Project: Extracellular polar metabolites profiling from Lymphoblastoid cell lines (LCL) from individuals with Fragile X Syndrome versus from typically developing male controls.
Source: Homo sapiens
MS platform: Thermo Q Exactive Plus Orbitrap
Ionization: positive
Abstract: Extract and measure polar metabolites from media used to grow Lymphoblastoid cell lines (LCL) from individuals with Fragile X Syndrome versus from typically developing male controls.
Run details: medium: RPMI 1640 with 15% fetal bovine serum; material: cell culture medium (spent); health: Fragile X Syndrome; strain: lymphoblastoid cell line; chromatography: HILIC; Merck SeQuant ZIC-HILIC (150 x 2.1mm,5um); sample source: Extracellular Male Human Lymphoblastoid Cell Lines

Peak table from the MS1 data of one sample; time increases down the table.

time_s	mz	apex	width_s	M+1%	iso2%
316	186.076	6.4e4	20	-	-
316	184.206	4.8e4	20	-	-
316	163.133	4.6e4	10	-	-
316	150.066	4.6e4	21	-	-
316	758.220	4.2e4	13	-	-
316	229.191	4.0e4	9	-	-
316	81.070	3.9e4	14	-	-
318	208.064	1.7e5	23	-	-
318	269.211	3.5e4	16	-	-
318	181.134	3.4e4	9	-	-
319	485.199	1.2e5	10	-	-
319	477.170	5.4e4	16	-	-
319	111.067	4.9e4	9	-	-
319	203.971	4.6e4	13	-	-
319	146.154	4.6e4	41	-	-
319	285.200	4.4e4	9	-	-
319	272.999	3.7e4	11	-	-
321	172.097	1.5e5	36	-	-
321	525.473	7.1e4	58	-	-
321	159.028	6.7e4	24	-	-
321	426.075	6.0e4	11	-	-
321	228.232	5.9e4	44	-	-
321	213.123	5.4e4	33	-	-
321	134.032	5.0e4	13	-	-
322	258.108	2.9e5	14	-	-
322	157.061	9.8e4	16	-	-
322	204.087	9.1e4	31	-	-
322	179.089	5.7e4	24	-	-
322	181.014	5.1e4	33	-	-
322	313.175	4.9e4	34	-	-
322	210.112	4.9e4	20	-	-
322	284.124	4.9e4	17	-	-
322	170.129	4.2e4	9	-	-
322	170.154	4.0e4	23	-	-
323	262.164	1.9e5	24	-	-
323	165.062	6.9e4	14	-	-
323	192.944	4.9e4	13	-	-
323	163.086	4.8e4	13	-	-
323	358.222	4.3e4	11	-	-
323	399.250	4.1e4	16	-	-
325	192.065	2.5e5	13	-	-
325	292.043	1.3e5	13	-	-
325	176.066	1.1e5	16	-	-
325	104.037	6.5e4	33	-	-
325	167.118	5.7e4	26	-	-
325	240.142	5.1e4	27	-	-
325	320.134	4.9e4	17	-	-
325	169.108	4.8e4	17	-	-
325	185.184	4.6e4	41	-	-
325	154.134	4.5e4	11	-	-
325	348.237	3.8e4	11	-	-
325	195.113	3.6e4	27	-	-
325	142.134	3.5e4	17	-	-
326	269.124	2.7e5	13	-	-
326	107.967	2.2e5	20	-	-
326	341.098	1.9e5	14	-	-
326	221.092	1.4e5	13	-	-
326	201.975	1.0e5	20	-	-
326	343.093	9.2e4	16	-	-
326	222.087	7.7e4	13	-	-
326	271.072	6.9e4	21	-	-
326	382.111	6.4e4	6	-	-
326	76.357	6.1e4	17	-	-
328	203.081	1.3e5	17	-	-
328	280.090	1.3e5	14	-	-
328	709.196	1.2e5	14	35	-
328	151.097	8.5e4	14	-	-
328	370.233	7.2e4	17	-	-
328	187.108	7.0e4	26	-	-
328	81.070	3.5e4	11	-	-
329	133.099	2.5e5	13	-	-
329	258.991	9.3e4	10	-	-
329	144.096	8.3e4	13	-	-
329	357.087	6.8e4	13	-	-
329	236.124	6.1e4	13	-	-
329	185.048	6.0e4	13	-	-
329	95.086	4.4e4	19	-	-
331	98.060	1.4e5	19	-	-
331	183.113	1.0e5	21	-	-
331	200.164	9.0e4	14	-	-
331	71.050	6.7e4	20	-	-
331	111.044	4.5e4	34	-	-
331	163.133	4.2e4	6	-	-
331	159.100	3.8e4	9	-	-
331	246.074	3.8e4	9	-	-
332	236.055	7.4e4	14	-	-
332	189.113	4.8e4	39	-	-
332	237.196	4.8e4	10	-	-
332	133.133	4.5e4	9	-	-
332	201.087	4.3e4	7	-	-
332	71.069	4.3e4	10	-	-
333	182.058	7.5e4	11	-	-
333	124.041	5.3e4	13	-	-
333	132.981	4.7e4	39	-	-
333	159.157	4.6e4	39	-	-
333	157.994	4.0e4	7	-	-
335	186.087	2.2e5	16	-	-
335	193.094	7.4e4	17	-	-
335	260.071	6.5e4	11	-	-
335	128.028	5.9e4	11	-	-
335	129.066	5.4e4	9	-	-
336	184.060	1.1e5	17	-	-
336	132.115	8.7e4	21	-	-
336	202.071	5.5e4	10	-	-
336	175.090	5.2e4	23	-	-
336	208.118	5.0e4	14	-	-
338	291.116	2.2e5	20	-	-
338	169.097	1.3e5	18	-	-
338	322.088	8.2e4	14	-	-
338	227.139	7.8e4	47	-	-
338	385.101	6.1e4	7	-	-
338	198.074	5.5e4	9	-	-
338	289.100	5.4e4	37	-	-
338	252.048	4.0e4	10	-	-
339	244.097	3.2e5	27	-	-
339	152.070	2.6e5	28	-	-
339	171.076	2.2e5	14	-	-
339	177.058	1.2e5	14	-	-
339	261.120	1.2e5	18	-	-
339	152.032	8.6e4	13	-	-
339	89.108	7.6e4	51	-	-
339	270.018	6.4e4	10	-	-
341	268.022	1.6e5	16	-	-
341	339.045	1.5e5	23	-	-
341	412.155	1.3e5	13	-	-
341	273.939	7.9e4	17	-	-
341	309.049	7.4e4	9	-	-
341	101.060	6.0e4	37	-	-
342	133.099	3.6e5	20	-	-
342	325.038	2.9e5	24	-	-
342	317.064	2.5e5	16	-	-
342	227.102	2.2e5	26	-	-
342	358.090	2.2e5	13	-	-
342	151.144	1.4e5	9	-	-
342	118.123	1.1e5	8	-	-
342	269.020	9.2e4	11	-	-
342	242.083	8.5e4	16	-	-
342	174.131	6.5e4	27	-	-
342	180.102	6.3e4	23	-	-
343	79.042	3.7e5	18	-	-
343	277.284	2.9e5	13	-	-
343	85.029	2.4e5	18	-	-
343	164.070	1.5e5	17	-	-
343	492.122	1.2e5	8	-	-
343	186.112	1.2e5	14	-	-
343	210.079	8.8e4	13	-	-
345	118.099	4.0e5	18	-	-
345	140.986	3.4e5	34	-	-
345	87.094	3.1e5	13	-	-
345	324.140	1.5e5	13	-	-
345	215.040	1.4e5	18	-	-
345	303.056	1.4e5	14	-	-
346	118.075	3.8e5	8	-	-
346	307.043	3.1e5	20	-	-
346	181.053	1.0e5	14	-	-
346	70.074	8.6e4	10	-	-
346	275.110	8.6e4	11	-	-
348	131.053	2.6e5	18	-	-
348	190.155	1.7e5	14	-	-
348	307.065	1.2e5	16	-	-
348	234.072	1.0e5	10	-	-
348	72.045	7.4e4	14	-	-
349	119.093	2.7e5	23	-	-
349	86.100	2.6e5	16	-	-
349	82.066	2.1e5	20	-	-
349	357.002	1.7e5	13	-	-
349	353.210	9.5e4	18	-	-
349	105.037	6.0e4	16	-	-
350	337.072	1.4e5	13	-	-
350	174.112	1.2e5	38	-	-
352	87.027	3.8e5	14	-	-
352	288.191	2.0e5	18	-	-
352	176.139	1.8e5	17	-	-
352	262.128	1.6e5	16	-	-
352	151.058	1.6e5	13	-	-
352	97.040	1.1e5	14	-	-
352	146.117	9.4e4	10	-	-
353	227.079	1.4e5	7	-	-
353	175.071	1.4e5	17	-	-
353	175.119	1.3e5	23	-	-
353	272.258	9.7e4	16	-	-
355	151.058	1.3e5	7	-	-
355	179.126	1.2e5	55	-	-
355	247.004	1.2e5	13	-	-
355	428.275	1.2e5	59	-	-
355	276.107	1.1e5	14	-	-
355	519.370	9.8e4	10	-	-
355	279.093	9.2e4	39	-	-
355	709.513	8.7e4	45	-	-
356	249.061	2.9e5	13	-	-
356	132.081	2.0e5	17	-	-
356	194.022	2.0e5	10	-	-
356	280.139	1.4e5	14	-	-
356	156.077	1.2e5	48	-	-
357	156.149	1.2e5	53	-	-
357	203.014	1.2e5	10	-	-
357	130.065	1.1e5	14	-	-
357	137.107	1.1e5	46	-	-
359	148.043	3.9e5	20	-	-
359	248.149	2.8e5	14	-	-
